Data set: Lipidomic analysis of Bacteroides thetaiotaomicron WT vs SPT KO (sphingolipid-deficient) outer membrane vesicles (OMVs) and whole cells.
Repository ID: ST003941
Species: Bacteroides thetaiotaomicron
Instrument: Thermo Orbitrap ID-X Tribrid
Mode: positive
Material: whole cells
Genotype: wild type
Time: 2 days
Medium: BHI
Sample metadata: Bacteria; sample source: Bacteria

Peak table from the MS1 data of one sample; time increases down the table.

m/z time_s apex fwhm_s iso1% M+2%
1475.967 482 2.1e5 3 88 44
294.243 482 1.8e5 3 - -
1085.204 482 1.1e5 2 94 -
1082.196 482 1.1e5 2 136 -
1399.446 482 8.9e4 2 - -
1388.960 482 8.6e4 2 - -
1332.436 482 7.3e4 2 - -
1357.978 482 7.1e4 3 - -
578.478 482 3.3e5 7 40 -
1219.015 482 3.1e5 3 97 32
660.484 482 2.6e5 2 52 -
1197.033 482 1.8e5 3 76 -
1004.694 482 1.5e5 3 - -
757.461 482 1.4e5 3 81 -
1388.458 482 1.4e5 2 - -
1335.944 482 1.1e5 5 - -
1410.943 482 6.8e4 2 - -
257.211 482 3.6e5 3 - -
675.958 482 2.4e5 5 91 -
720.518 482 2.3e5 3 51 -
903.452 482 1.7e5 5 63 -
1074.213 482 1.5e5 2 121 -
841.481 482 1.4e5 5 49 -
1329.428 482 1.3e5 2 200 -
738.989 482 1.3e5 3 - -
679.959 482 1.1e5 3 - -
816.993 482 1.0e5 3 - -
1020.669 482 1.0e5 3 - -
1340.418 482 7.7e4 3 - -
685.474 483 2.8e5 6 - -
684.442 483 2.2e5 4 59 -
1350.908 483 1.6e5 3 - -
1009.180 483 1.6e5 8 - -
1012.184 483 1.2e5 4 - -
1015.183 483 1.1e5 2 113 -
530.478 483 9.1e4 5 - -
1093.188 483 9.0e4 3 - -
1330.930 483 8.4e4 4 - -
783.440 483 7.9e4 3 - -
717.934 483 7.4e4 3 - -
747.445 483 3.6e5 6 - -
526.520 483 2.0e5 5 32 -
809.415 483 1.8e5 6 50 -
700.492 483 1.6e5 3 45 -
614.583 483 1.4e5 3 44 -
704.934 483 1.3e5 6 90 -
438.379 483 8.0e4 6 - -
1134.035 483 1.6e5 2 81 -
823.431 483 1.3e5 6 - -
815.432 483 1.1e5 5 - -
752.427 483 8.2e4 3 - -
1356.924 483 7.4e4 2 - -
313.274 484 2.3e5 3 23 -
761.460 484 1.3e5 6 - -
552.462 484 1.2e5 3 - -
243.196 484 1.2e5 2 - -
691.538 484 1.2e5 4 40 -
548.503 484 9.5e4 3 48 -
1365.890 484 8.0e4 4 92 -
860.370 484 7.6e4 5 - -
1371.964 484 6.5e4 3 78 90
620.465 485 4.9e5 3 41 7
939.726 485 3.1e5 5 63 -
592.528 485 1.0e5 4 41 -
744.479 485 2.3e5 4 48 33
760.444 485 2.2e5 3 35 -
773.401 485 7.0e4 5 - -
584.489 486 4.8e5 3 33 -
583.434 486 3.8e5 4 41 -
628.526 486 3.2e5 3 39 -
649.447 486 3.0e5 3 - -
717.434 486 1.2e5 3 - -
655.464 486 1.1e5 3 32 -
782.426 486 1.1e5 4 - -
637.515 486 9.4e4 4 57 -
324.893 486 6.8e4 5 - -
606.471 486 6.7e4 3 - -
296.921 486 1.2e5 8 - -
594.486 486 8.8e4 2 44 -
310.936 486 8.7e4 7 - -
533.418 486 8.1e4 7 - -
996.821 487 8.5e4 3 66 -
338.909 487 9.0e4 5 - -
270.921 487 7.8e4 5 - -
690.989 487 7.7e4 2 - -
332.892 487 7.7e4 6 - -
724.506 487 6.7e4 2 - -
799.489 487 1.9e5 2 45 -
737.518 487 1.8e5 3 37 -
400.879 487 1.0e5 6 - -
791.522 487 7.9e4 6 - -
778.510 487 7.8e4 2 - -
457.272 487 7.3e4 4 - -
686.506 487 7.3e4 2 - -
701.980 487 6.8e4 3 - -
813.504 487 6.7e4 2 - -
386.864 487 6.6e4 4 - -
282.905 487 6.5e4 8 - -
698.473 488 1.8e5 7 - -
455.313 488 1.5e5 7 - -
